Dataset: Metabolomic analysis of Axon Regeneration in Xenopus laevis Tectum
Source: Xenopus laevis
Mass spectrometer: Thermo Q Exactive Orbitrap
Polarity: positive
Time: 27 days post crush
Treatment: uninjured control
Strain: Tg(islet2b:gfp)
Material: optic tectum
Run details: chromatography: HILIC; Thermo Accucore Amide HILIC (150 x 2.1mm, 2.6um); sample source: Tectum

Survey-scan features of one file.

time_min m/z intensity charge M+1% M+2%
2.42 136.061 1.3e6 - - -
2.42 101.107 1.3e6 - - -
2.42 205.079 1.3e6 - - -
2.42 239.148 1.3e6 - - -
2.42 279.083 1.2e6 - - -
2.42 214.216 1.2e6 - - -
2.42 581.364 1.2e6 - - -
2.42 74.096 1.2e6 - - -
2.42 242.247 1.2e6 - - -
2.42 172.979 1.2e6 - - -
2.42 499.220 1.2e6 - - -
2.42 729.416 1.2e6 - - -
2.42 71.082 1.2e6 - - -
2.42 268.211 1.1e6 - - -
2.42 272.294 1.1e6 - - -
2.42 108.081 1.1e6 - - -
2.42 589.270 1.1e6 - - -
2.42 465.260 1.1e6 - - -
2.42 88.112 1.0e6 - - -
2.42 625.390 1.0e6 - - -
2.42 129.138 1.0e6 - - -
2.42 388.392 1.0e6 - - -
2.42 481.260 9.9e5 - - -
2.42 405.260 9.6e5 - - -
2.42 786.474 9.5e5 1 53 -
2.42 90.977 9.4e5 - - -
2.42 545.244 9.2e5 - - -
2.42 585.286 9.0e5 - - -
2.42 434.265 9.0e5 - - -
2.42 516.388 9.0e5 - - -
2.42 615.325 8.9e5 - - -
2.42 752.513 8.8e5 1 76 -
2.42 340.392 8.8e5 - - -
2.42 564.357 8.7e5 1 24 -
2.42 146.980 8.7e5 - - -
2.42 148.096 8.5e5 - - -
2.42 316.320 8.2e5 - - -
2.42 122.096 8.2e5 - - -
2.42 354.408 7.8e5 - - -
2.42 405.052 7.6e5 - - -
2.42 155.154 7.3e5 - - -
2.42 506.323 7.3e5 - - -
2.42 669.416 7.3e5 - - -
2.42 133.076 7.2e5 - - -
2.42 525.286 7.0e5 - - -
2.42 193.133 6.9e5 - - -
2.42 560.414 6.9e5 - - -
2.42 230.247 6.6e5 - - -
2.42 155.117 6.6e5 - - -
2.42 90.092 6.5e5 - - -
2.42 117.102 6.5e5 - - -
2.42 763.377 6.5e5 - - -
2.42 529.270 6.3e5 - - -
2.42 376.356 6.2e5 - - -
2.42 165.138 6.1e5 - - -
2.42 119.085 6.1e5 - - -
2.42 340.356 6.0e5 - - -
2.42 340.257 5.9e5 - - -
2.42 283.174 5.8e5 - - -
2.42 479.094 5.7e5 - - -
2.42 276.268 5.7e5 - - -
2.42 389.249 5.6e5 - - -
2.42 550.349 5.6e5 - - -
2.42 334.286 5.6e5 - - -
2.42 796.539 5.6e5 - - -
2.42 289.140 5.6e5 - - -
2.42 91.054 5.5e5 - - -
2.42 608.383 5.5e5 - - -
2.42 85.076 5.4e5 - - -
2.42 150.127 5.4e5 - - -
2.42 394.322 5.3e5 - - -
2.42 569.313 5.2e5 - - -
2.42 526.429 5.0e5 - - -
2.42 136.112 4.9e5 - - -
2.42 138.091 4.9e5 - - -
2.42 386.237 4.9e5 - - -
2.42 226.951 4.8e5 - - -
2.42 74.072 4.7e5 - - -
2.42 536.611 4.7e5 - - -
2.42 594.374 4.5e5 - - -
2.42 550.626 4.5e5 - - -
2.42 240.966 4.4e5 - - -
2.42 97.040 4.3e5 - - -
2.42 75.094 4.2e5 - - -
2.42 570.455 4.0e5 - - -
2.42 512.414 3.9e5 - - -
2.42 169.133 3.9e5 - - -
2.42 830.499 3.9e5 - - -
2.42 789.357 3.5e5 - - -
2.42 474.290 3.5e5 - - -
2.42 354.283 3.4e5 - - -
2.42 291.215 3.4e5 - - -
2.42 209.201 3.2e5 - - -
2.45 312.361 1.4e6 - - -
2.45 299.305 1.4e6 - - -
2.45 472.362 1.4e6 1 20 -
2.45 195.122 1.3e6 - - -
2.45 296.242 1.2e6 - - -
2.45 336.273 1.2e6 - - -
2.45 251.184 1.1e6 - - -
2.45 255.156 8.6e5 - - -
2.45 222.169 8.6e5 - - -
2.45 250.201 8.1e5 - - -
2.45 400.304 7.9e5 - - -
2.45 387.086 7.8e5 - - -
2.45 416.284 7.5e5 - - -
2.45 115.123 6.9e5 - - -
2.45 425.286 6.5e5 - - -
2.45 462.296 6.4e5 - - -
2.45 156.042 6.3e5 - - -
2.45 391.192 5.1e5 - - -
2.45 326.252 4.3e5 - - -
2.45 428.335 4.2e5 - - -
2.45 159.112 4.0e5 - - -
2.45 87.703 3.8e5 - - -
2.45 212.200 3.5e5 - - -
2.45 278.232 3.5e5 - - -
2.45 210.133 3.1e5 - - -
2.45 460.310 3.0e5 - - -
2.45 260.236 3.0e5 - - -
2.45 87.706 2.6e5 - - -
2.45 87.704 2.5e5 - - -
2.45 87.705 2.2e5 - - -
2.45 460.275 2.1e5 - - -
2.54 79.990 1.4e6 - - -
2.54 105.110 9.5e5 - - -
2.54 146.117 9.1e5 - - -
2.54 87.100 3.4e5 - - -
2.54 365.156 1.7e5 - - -
2.54 321.130 1.6e5 1 36 -
2.54 121.016 1.5e5 - - -
2.54 106.046 1.5e5 - - -
2.54 132.102 1.3e5 - - -
2.56 167.154 1.5e6 1 9 -
2.56 300.325 1.5e6 1 16 -
2.56 344.227 1.2e6 1 15 -
2.56 318.291 1.2e6 1 34 34
2.56 388.253 1.1e6 - - -
2.56 300.201 1.1e6 1 11 -
2.56 532.382 9.0e5 - - -
2.56 324.150 9.0e5 1 22 -
2.56 125.107 8.6e5 - - -
2.56 233.200 8.1e5 - - -
2.56 282.314 7.4e5 1 22 22
2.56 488.356 7.0e5 1 24 -
2.56 256.174 6.5e5 1 18 -
2.56 69.045 5.7e5 - - -
2.56 346.309 5.4e5 1 19 -
2.56 139.123 5.4e5 1 14 -
2.56 228.268 5.3e5 - - -
2.56 102.128 5.2e5 - - -
2.56 337.239 5.0e5 - - -
2.56 298.346 4.8e5 1 12 -
2.56 87.092 4.8e5 - - -
2.56 261.130 4.8e5 - - -
2.56 217.104 4.4e5 - - -
2.56 100.112 4.4e5 - - -
2.56 305.156 4.3e5 - - -
2.56 118.086 4.2e5 - - -
2.56 326.377 4.2e5 1 20 -
2.56 240.180 4.2e5 - - -
2.56 130.159 3.9e5 - - -
2.56 81.045 3.9e5 - - -
2.56 141.138 3.9e5 - - -
2.56 273.166 3.8e5 - - -
2.56 328.232 3.8e5 - - -
2.56 708.486 3.7e5 - - -
2.56 196.205 3.7e5 - - -
2.56 308.242 3.6e5 - - -
2.56 95.061 3.5e5 - - -
2.56 444.330 3.4e5 - - -
2.56 337.145 3.4e5 - - -
2.56 520.331 3.3e5 1 27 -
2.56 118.123 3.1e5 - - -
2.56 318.278 3.1e5 1 22 -
2.56 393.208 2.9e5 - - -
2.56 285.289 2.9e5 - - -
2.56 111.092 2.9e5 - - -
2.56 115.123 2.9e5 - - -
2.56 123.079 2.8e5 - - -
2.56 313.320 2.8e5 1 23 -
2.56 296.242 2.7e5 - - -
2.56 314.304 2.6e5 1 34 -
2.56 368.424 2.6e5 1 34 -
2.56 316.211 2.6e5 - - -
2.56 299.305 2.6e5 - - -
2.56 296.294 2.5e5 - - -
2.56 409.182 2.5e5 - - -
2.56 277.113 2.5e5 - - -
2.56 212.149 2.4e5 - - -
2.56 621.438 2.4e5 - - -
2.56 208.117 2.4e5 - - -
2.56 312.288 2.4e5 - - -
2.56 258.278 2.3e5 - - -
2.56 242.283 2.2e5 - - -
2.56 366.291 2.2e5 1 32 45
2.56 478.291 2.2e5 - - -
2.56 222.169 2.2e5 - - -
2.56 114.128 2.1e5 - - -
2.56 270.314 2.1e5 1 11 -
2.56 195.149 2.0e5 - - -
2.56 348.325 2.0e5 - - -
2.56 313.197 2.0e5 - - -
2.56 268.211 2.0e5 - - -
2.56 270.278 1.9e5 - - -
2.56 203.175 1.9e5 - - -
2.56 71.082 1.9e5 - - -
2.56 338.259 1.9e5 - - -
2.56 453.208 1.8e5 - - -
2.56 472.361 1.8e5 - - -
2.56 336.273 1.8e5 1 32 -
2.56 312.361 1.8e5 1 26 -
2.56 354.408 1.8e5 - - -
2.56 752.512 1.7e5 - - -
2.56 251.184 1.7e5 - - -
2.56 156.138 1.6e5 - - -
2.56 493.312 1.6e5 - - -
2.56 564.356 1.6e5 1 53 -
2.56 215.125 1.5e5 - - -
2.56 250.200 1.5e5 - - -
2.56 388.392 1.5e5 - - -
2.56 597.338 1.5e5 - - -
2.56 509.286 1.5e5 - - -
2.56 228.231 1.5e5 - - -
2.56 271.273 1.5e5 - - -
2.56 242.189 1.4e5 - - -
2.56 97.076 1.4e5 - - -
2.56 331.208 1.4e5 - - -
2.56 340.392 1.4e5 - - -
2.56 537.338 1.4e5 - - -
2.56 553.311 1.4e5 - - -
2.56 641.364 1.4e5 - - -
2.56 158.153 1.4e5 - - -
2.56 631.298 1.3e5 - - -
2.56 91.054 1.3e5 - - -
2.56 506.322 1.3e5 - - -
2.56 374.340 1.3e5 - - -
2.56 116.107 1.3e5 - - -
2.56 114.066 1.3e5 - - -
2.56 608.383 1.3e5 - - -
2.56 587.272 1.3e5 - - -
2.56 193.133 1.2e5 - - -
2.56 132.003 1.2e5 - - -
2.72 79.990 1.4e6 - - -
2.72 88.112 1.4e6 1 5 -
2.72 146.117 7.9e5 1 6 -
2.72 282.314 7.3e5 1 17 9
2.72 69.045 3.7e5 - - -
2.72 95.061 3.5e5 - - -
2.72 87.092 2.7e5 - - -
2.72 87.100 2.4e5 - - -
2.72 81.045 2.2e5 - - -
2.72 121.016 2.1e5 - - -
2.72 372.257 2.0e5 - - -
2.72 365.156 1.8e5 - - -
2.72 597.337 1.7e5 1 31 -
2.72 296.293 1.7e5 1 29 -
2.72 203.175 1.5e5 - - -
2.72 416.284 1.4e5 1 22 -
2.72 553.311 1.3e5 1 32 -
2.72 587.272 1.3e5 - - -
2.72 493.311 1.3e5 - - -
2.72 132.102 1.3e5 - - -
2.72 313.197 1.2e5 - - -
2.73 167.154 1.4e6 1 8 -
2.73 360.361 1.2e6 1 27 -
2.73 300.325 1.1e6 1 19 -
2.73 344.226 9.5e5 - - -
2.73 388.252 9.1e5 1 19 -
2.73 113.107 9.1e5 - - -
2.73 318.291 8.5e5 1 17 34
2.73 432.278 8.4e5 1 20 3
2.73 233.200 7.9e5 1 17 -
2.73 300.200 7.6e5 1 12 -
2.73 125.107 7.1e5 - - -
2.73 476.305 6.3e5 1 17 -
2.73 139.122 5.6e5 - - -
2.73 620.434 5.5e5 1 34 6
2.73 156.138 5.5e5 1 11 -
2.73 353.144 5.5e5 - - -
2.73 263.088 5.4e5 1 14 -
2.73 305.156 5.1e5 1 11 -
2.73 256.174 4.6e5 - - -
2.73 100.112 4.6e5 - - -
2.73 349.182 3.9e5 1 14 -
2.73 346.309 3.9e5 1 26 -
2.73 196.205 3.9e5 1 17 -
2.73 228.268 3.8e5 1 14 -
2.73 261.130 3.8e5 - - -
2.73 118.086 3.4e5 - - -
2.73 273.166 3.4e5 1 14 -
2.73 141.138 3.4e5 - - -
2.73 326.377 3.3e5 1 22 -
2.73 217.104 3.2e5 - - -
2.73 520.331 3.2e5 1 29 -
2.73 437.234 3.1e5 1 14 -
2.73 393.208 3.0e5 1 12 -
2.73 111.092 2.9e5 - - -
2.73 318.278 2.8e5 1 17 -
2.73 368.423 2.6e5 1 25 -
2.73 314.304 2.4e5 - - -
2.73 123.079 2.3e5 - - -
2.73 564.357 2.3e5 1 22 -
2.73 137.045 2.2e5 - - -
2.73 313.320 2.1e5 1 21 -
2.73 409.182 2.0e5 - - -
2.73 481.260 2.0e5 1 14 -
2.73 242.283 2.0e5 - - -
2.73 277.113 1.9e5 1 19 -
2.73 270.278 1.9e5 - - -
2.73 208.117 1.9e5 - - -
2.73 337.145 1.8e5 - - -
2.73 665.464 1.8e5 1 32 -
2.73 270.314 1.8e5 1 20 -
2.73 118.122 1.8e5 - - -
2.73 366.291 1.7e5 - - -
2.73 533.386 1.7e5 1 19 -
2.73 285.327 1.6e5 1 17 -
2.73 312.288 1.6e5 1 29 -
2.73 182.103 1.6e5 - - -
2.73 285.289 1.6e5 1 21 -
2.73 299.305 1.6e5 - - -
2.73 348.325 1.5e5 1 26 -
2.73 340.392 1.4e5 1 28 -
2.73 331.208 1.4e5 - - -
2.73 321.130 1.3e5 - - -
2.73 608.383 1.3e5 - - -
2.73 271.273 1.3e5 1 21 -
2.73 568.340 1.3e5 - - -
2.73 242.189 1.3e5 - - -
2.73 158.153 1.3e5 - - -
2.73 312.361 1.3e5 - - -
2.73 212.148 1.3e5 - - -
2.73 153.138 1.3e5 - - -
2.73 195.148 1.2e5 - - -
2.91 167.154 1.4e6 1 10 -
2.91 113.107 1.4e6 1 6 -
2.91 88.112 1.3e6 - - -
2.91 300.325 1.2e6 - - -
2.91 146.117 1.2e6 1 7 -
2.91 282.315 9.2e5 1 20 -
2.91 105.110 8.1e5 - - -
2.91 79.990 7.6e5 - - -
2.91 156.138 6.5e5 1 9 -
2.91 217.104 5.0e5 - - -
2.91 118.086 4.7e5 - - -
2.91 273.166 4.1e5 1 12 -
2.91 261.130 4.0e5 1 10 -
2.91 69.045 3.9e5 - - -
2.91 95.061 3.1e5 - - -
2.91 118.123 2.5e5 - - -
2.91 87.100 2.5e5 - - -
2.91 296.294 2.5e5 - - -
2.91 298.346 2.2e5 - - -
2.91 365.156 2.2e5 - - -
2.91 312.288 2.2e5 - - -
2.91 132.102 2.1e5 - - -
2.91 203.175 2.1e5 - - -
2.91 81.045 2.1e5 - - -
2.91 409.182 2.1e5 - - -
2.91 270.278 2.0e5 1 18 -
2.91 153.138 2.0e5 - - -
2.91 123.079 1.8e5 - - -
2.91 137.045 1.8e5 - - -
2.91 313.197 1.8e5 1 15 -
2.91 321.130 1.8e5 - - -
2.91 337.145 1.7e5 1 23 -
2.91 116.107 1.7e5 - - -
2.91 597.338 1.7e5 1 34 -
2.91 553.312 1.5e5 1 24 -
2.91 144.982 1.5e5 - - -
2.91 338.260 1.4e5 - - -
2.91 587.273 1.3e5 - - -
2.91 277.104 1.3e5 - - -
2.91 641.364 1.3e5 - - -
2.91 453.208 1.2e5 - - -
2.91 631.299 1.2e5 - - -
2.93 481.260 1.4e5 - - -
3.05 87.092 1.8e5 - - -
3.06 139.123 1.4e6 1 8 -
3.06 156.138 1.3e6 1 11 -
3.06 105.110 1.3e6 - - -
3.06 352.181 9.9e5 1 26 -
3.06 344.226 9.2e5 1 16 -
3.06 69.045 9.2e5 - - -
3.06 228.268 9.2e5 1 15 -
3.06 79.990 9.0e5 - - -
3.06 263.088 8.9e5 1 19 -
3.06 346.309 8.7e5 1 24 -
3.06 217.104 8.6e5 1 8 -
3.06 141.138 8.6e5 1 9 -
3.06 305.156 8.6e5 1 10 -
3.06 111.092 8.5e5 - - -
3.06 273.166 7.9e5 1 15 -
3.06 196.205 7.6e5 1 11 -
3.06 118.086 7.2e5 - - -
3.06 300.200 7.1e5 1 12 -
3.06 102.128 6.8e5 - - -
3.06 261.130 6.8e5 1 11 -
3.06 353.144 6.7e5 1 27 -
